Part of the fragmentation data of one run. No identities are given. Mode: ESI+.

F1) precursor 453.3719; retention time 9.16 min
m/z 95.0894 = 38, 107.0850 = 42, 109.0917 = 32, 136.1174 = 35, 137.1336 = 38, 137.1631 = 56, 138.1333 = 30, 147.1131 = 35, 179.1757 = 29, 187.1440 = 32, 193.1884 = 36, 194.8747 = 37, 199.1378 = 40, 201.1629 = 74, 203.1740 = 32, 230.0558 = 38, 233.1476 = 32, 242.1630 = 30, 244.2246 = 36, 247.1660 = 36, 255.2314 = 38, 257.2074 = 38, 295.3035 = 30, 312.9507 = 42, 315.8445 = 35, 357.2454 = 30, 367.1344 = 35, 373.8918 = 31, 385.8987 = 30, 394.3442 = 36, 401.2429 = 32, 407.3383 = 35, 413.2624 = 68, 414.2723 = 37, 451.3628 = 46, 453.3674 = 100.

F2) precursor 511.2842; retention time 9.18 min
m/z 89.0599 = 11, 105.0726 = 12, 109.0649 = 11, 118.0901 = 9, 119.0946 = 7, 135.1199 = 8, 142.9392 = 100, 144.9301 = 16, 145.0686 = 9, 149.1310 = 8, 160.9498 = 12, 183.9653 = 8, 267.1794 = 9, 289.3257 = 8, 329.1709 = 8, 369.2481 = 7, 369.3436 = 8, 371.1989 = 11, 373.2354 = 7, 408.8068 = 9, 443.2847 = 7, 453.7971 = 8, 466.4656 = 8, 467.5009 = 7, 469.3219 = 7, 470.3547 = 11, 495.3739 = 11, 505.8438 = 8, 508.4333 = 11, 508.5684 = 8, 508.5994 = 7, 509.1981 = 8, 509.2878 = 12, 509.4195 = 11, 509.6000 = 10, 511.2805 = 13.

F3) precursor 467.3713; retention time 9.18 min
m/z 91.0747 = 10, 116.0468 = 14, 128.0718 = 19, 133.0826 = 11, 135.0459 = 14, 164.0547 = 15, 172.1027 = 12, 175.1148 = 11, 181.1157 = 9, 183.1735 = 17, 209.2013 = 10, 226.2231 = 11, 227.1258 = 9, 227.2216 = 14, 244.2265 = 14, 255.0254 = 18, 298.3383 = 9, 336.3289 = 11, 341.2979 = 12, 368.1832 = 10, 400.2685 = 8, 417.1060 = 14, 420.9677 = 9, 421.3471 = 12, 422.3719 = 9, 447.2739 = 15, 449.3756 = 15, 465.1755 = 12, 465.3661 = 75, 465.4297 = 8, 467.3681 = 100.

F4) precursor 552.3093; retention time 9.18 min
m/z 117.0942 = 10, 117.9605 = 9, 142.9376 = 100, 144.9326 = 9, 160.9429 = 9, 160.9606 = 8, 163.1495 = 9, 169.2046 = 9, 175.1418 = 9, 203.1672 = 9, 210.1022 = 9, 215.1720 = 10, 224.1755 = 9, 249.1863 = 10, 287.1993 = 9, 295.1741 = 9, 297.3400 = 9, 299.2455 = 9, 302.0374 = 9, 313.2872 = 9, 369.3627 = 9, 381.2235 = 8, 387.9717 = 10, 460.3590 = 11, 471.1096 = 8, 497.2740 = 29, 509.9834 = 12, 511.2849 = 51, 512.2833 = 15, 536.9989 = 10, 537.9841 = 9, 549.4153 = 12, 549.5914 = 11, 550.4022 = 9, 550.4633 = 10, 550.6306 = 70.

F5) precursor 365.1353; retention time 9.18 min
m/z 133.8865 = 53, 137.1284 = 66, 139.9924 = 61, 159.1097 = 78, 161.0161 = 84, 193.1196 = 53, 222.1235 = 55, 222.9123 = 72, 243.0892 = 54, 245.9895 = 20, 269.0379 = 53, 272.0428 = 84, 272.8729 = 55, 273.1488 = 42, 273.2441 = 70, 277.8970 = 47, 296.8637 = 43, 297.2612 = 69, 300.8053 = 100, 319.2670 = 54, 319.2954 = 70, 331.1178 = 53, 363.1616 = 59, 363.2033 = 42.

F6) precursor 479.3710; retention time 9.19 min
m/z 172.1209 = 18, 189.0063 = 13, 202.1597 = 14, 212.0632 = 18, 240.1476 = 19, 240.2677 = 14, 240.8165 = 17, 250.2449 = 15, 270.0595 = 19, 273.9478 = 14, 292.2681 = 19, 293.2136 = 16, 295.1434 = 20, 307.1791 = 14, 308.8747 = 15, 315.2588 = 11, 327.9458 = 11, 355.2386 = 15, 365.1836 = 14, 366.7732 = 13, 401.1519 = 11, 412.1878 = 14, 413.2770 = 19, 428.2960 = 13, 430.9660 = 17, 433.3340 = 17, 438.4513 = 11, 439.1175 = 19, 439.3217 = 18, 441.2780 = 13, 461.3875 = 15, 465.2985 = 11, 473.2296 = 26, 477.4068 = 19, 477.4954 = 12, 479.3738 = 100.

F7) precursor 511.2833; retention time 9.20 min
m/z 111.0794 = 9, 133.0871 = 9, 142.9370 = 100, 143.9359 = 9, 144.9369 = 18, 164.1106 = 7, 188.0099 = 9, 188.8969 = 9, 189.0882 = 8, 223.1437 = 8, 227.1885 = 8, 228.7914 = 8, 274.2899 = 8, 290.8287 = 10, 292.2917 = 8, 293.1794 = 13, 307.8970 = 8, 309.8955 = 8, 318.9436 = 10, 356.1306 = 8, 368.8813 = 8, 378.8168 = 9, 397.3385 = 9, 409.7857 = 7, 426.8037 = 9, 443.3036 = 8, 469.1505 = 8, 469.3517 = 7, 471.3596 = 7, 471.7827 = 10, 487.8279 = 8, 489.8000 = 15, 508.1352 = 9, 509.2177 = 8, 509.4111 = 8, 509.5807 = 34.

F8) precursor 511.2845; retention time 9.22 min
m/z 80.9735 = 9, 126.9067 = 11, 135.0757 = 13, 142.9369 = 100, 143.1569 = 12, 145.0061 = 13, 152.9639 = 10, 160.9487 = 12, 170.8685 = 12, 203.0308 = 15, 252.8202 = 10, 259.0469 = 13, 297.1201 = 9, 305.1958 = 11, 311.1632 = 11, 329.1739 = 12, 337.1073 = 10, 337.2366 = 19, 337.8064 = 15, 341.3009 = 12, 374.2108 = 14, 439.1167 = 11, 469.2811 = 12, 470.3289 = 10, 471.1027 = 9, 471.3590 = 12, 472.3263 = 11, 479.3728 = 11, 489.4840 = 10, 492.4748 = 11, 494.4133 = 12, 507.8286 = 10, 508.5855 = 11, 509.1163 = 10, 509.2823 = 11, 509.5425 = 11.

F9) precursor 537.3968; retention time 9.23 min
m/z 89.0560 = 8, 123.0819 = 9, 135.1312 = 8, 144.9750 = 8, 163.1492 = 10, 168.8993 = 8, 169.0750 = 10, 175.0145 = 10, 177.1141 = 8, 185.1397 = 9, 203.0535 = 8, 205.0412 = 9, 217.2059 = 11, 228.1151 = 9, 238.9226 = 9, 246.1481 = 7, 303.1295 = 7, 308.8147 = 12, 309.8461 = 9, 318.7764 = 8, 326.8373 = 8, 402.8091 = 10, 426.8032 = 10, 479.4120 = 9, 489.8195 = 11, 496.0501 = 7, 501.9427 = 8, 507.8190 = 8, 516.4899 = 8, 517.3622 = 8, 520.3824 = 9, 521.4850 = 8, 532.1799 = 10, 535.3489 = 9, 535.4563 = 10, 537.3958 = 100.

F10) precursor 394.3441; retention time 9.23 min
m/z 87.9545 = 11, 110.1072 = 23, 116.0488 = 20, 131.0902 = 15, 136.8605 = 15, 151.0938 = 20, 151.1476 = 21, 164.9238 = 17, 193.0529 = 23, 195.2078 = 23, 223.0900 = 18, 227.9590 = 16, 293.1109 = 20, 326.2410 = 18, 333.1786 = 14, 352.3976 = 24, 367.2028 = 18, 377.3166 = 20, 379.3156 = 13, 380.2221 = 12, 391.7508 = 7, 394.3437 = 100.

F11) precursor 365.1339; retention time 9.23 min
m/z 90.9741 = 20, 145.1019 = 25, 161.1293 = 16, 164.0799 = 25, 184.8963 = 27, 184.9207 = 11, 185.9900 = 30, 206.8870 = 21, 217.0214 = 21, 232.0046 = 12, 243.0950 = 18, 277.2143 = 10, 309.1327 = 18, 318.1520 = 24, 319.1066 = 24, 320.2155 = 22, 363.2443 = 20, 365.1364 = 100.

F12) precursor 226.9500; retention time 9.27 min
m/z 76.0788 = 17, 90.9763 = 47, 98.9593 = 17, 101.9658 = 19, 114.9506 = 15, 118.9636 = 24, 128.9639 = 28, 134.9625 = 18, 137.9604 = 22, 139.9898 = 15, 144.9606 = 32, 158.9650 = 100, 161.9681 = 32, 184.9801 = 28, 186.1038 = 18, 186.9780 = 19, 209.1577 = 21.

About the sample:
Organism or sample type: Homo sapiens
MS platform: maXis
This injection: extract: ethanol-water (1:1); material: skin swab, palm; method: C18 reverse phase, ESI positive, maXis Impact HD; clinical group: healthy
Dataset: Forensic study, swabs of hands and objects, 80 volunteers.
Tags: Forensic, Objects, Human habitat, Hands, Skin, Swab
